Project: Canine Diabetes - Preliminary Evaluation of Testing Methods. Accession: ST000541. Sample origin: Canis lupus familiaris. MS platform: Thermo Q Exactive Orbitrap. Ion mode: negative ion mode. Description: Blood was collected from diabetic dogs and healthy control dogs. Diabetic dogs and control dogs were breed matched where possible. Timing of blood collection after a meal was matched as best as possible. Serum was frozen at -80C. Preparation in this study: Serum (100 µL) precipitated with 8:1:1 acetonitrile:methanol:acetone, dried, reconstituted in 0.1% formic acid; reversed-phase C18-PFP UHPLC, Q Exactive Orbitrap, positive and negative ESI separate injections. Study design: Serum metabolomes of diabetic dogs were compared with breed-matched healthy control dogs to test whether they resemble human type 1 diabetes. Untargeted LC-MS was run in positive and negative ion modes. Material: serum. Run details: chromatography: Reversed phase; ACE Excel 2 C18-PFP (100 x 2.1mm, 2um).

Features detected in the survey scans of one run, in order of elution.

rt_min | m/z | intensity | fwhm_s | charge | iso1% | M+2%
10.88 | 315.117 | 3.6e5 | 3 | 1 | 15 | -
10.88 | 326.127 | 1.7e5 | 3 | - | - | -
10.88 | 266.116 | 1.6e5 | 2 | - | - | -
10.88 | 428.085 | 1.5e5 | 3 | 1 | 15 | -
10.88 | 124.052 | 1.3e5 | 30 | - | - | -
10.88 | 130.041 | 1.2e5 | 62 | - | - | -
10.88 | 356.013 | 9.5e4 | 2 | - | - | -
10.88 | 314.184 | 8.5e4 | 2 | 1 | 11 | -
10.88 | 545.239 | 8.4e4 | 2 | 1 | 28 | -
10.88 | 328.116 | 8.2e4 | 2 | - | - | -
10.88 | 224.563 | 1.0e5 | 112 | - | - | -
10.89 | 118.041 | 8.0e4 | 26 | - | - | -
10.89 | 132.057 | 7.9e4 | 23 | - | - | -
10.90 | 187.134 | 1.7e5 | 3 | 1 | 13 | -
10.92 | 89.024 | 1.8e5 | 134 | - | - | -
10.92 | 293.012 | 1.3e5 | 5 | 1 | 18 | -
10.92 | 119.947 | 1.4e5 | 31 | - | - | -
10.92 | 309.171 | 8.0e4 | 2 | 1 | 19 | -
10.93 | 289.106 | 3.8e5 | 2 | 1 | 15 | -
10.93 | 197.963 | 1.0e5 | 31 | - | - | -
10.94 | 546.297 | 7.2e4 | 2 | 1 | 28 | 47
10.94 | 202.051 | 8.0e4 | 2 | 1 | 15 | -
10.95 | 397.220 | 4.1e5 | 2 | 1 | 20 | 4
10.95 | 365.210 | 2.0e5 | 2 | 1 | 18 | 31
10.95 | 459.191 | 8.1e4 | 2 | 1 | 16 | -
10.95 | 166.087 | 7.6e4 | 2 | - | - | -
10.95 | 129.976 | 2.0e5 | 31 | - | - | -
10.98 | 229.144 | 3.0e5 | 2 | 1 | 14 | -
10.98 | 375.184 | 3.0e5 | 11 | - | - | -
10.99 | 395.182 | 1.0e5 | 2 | 1 | 22 | -
11.00 | 624.313 | 8.3e4 | 2 | 1 | 29 | -
11.02 | 102.957 | 4.9e5 | 32 | - | - | -
11.05 | 229.144 | 1.2e5 | 2 | 1 | 16 | -
11.05 | 450.279 | 8.4e4 | 4 | - | - | -
11.06 | 397.220 | 4.2e5 | 2 | 1 | 22 | 4
11.06 | 365.210 | 1.8e5 | 2 | 1 | 21 | 37
11.06 | 439.247 | 1.3e5 | 4 | 1 | 24 | 32
11.08 | 449.276 | 3.5e5 | 4 | - | - | -
11.09 | 258.916 | 9.0e4 | 83 | - | - | -
11.11 | 179.071 | 1.5e5 | 3 | - | - | -
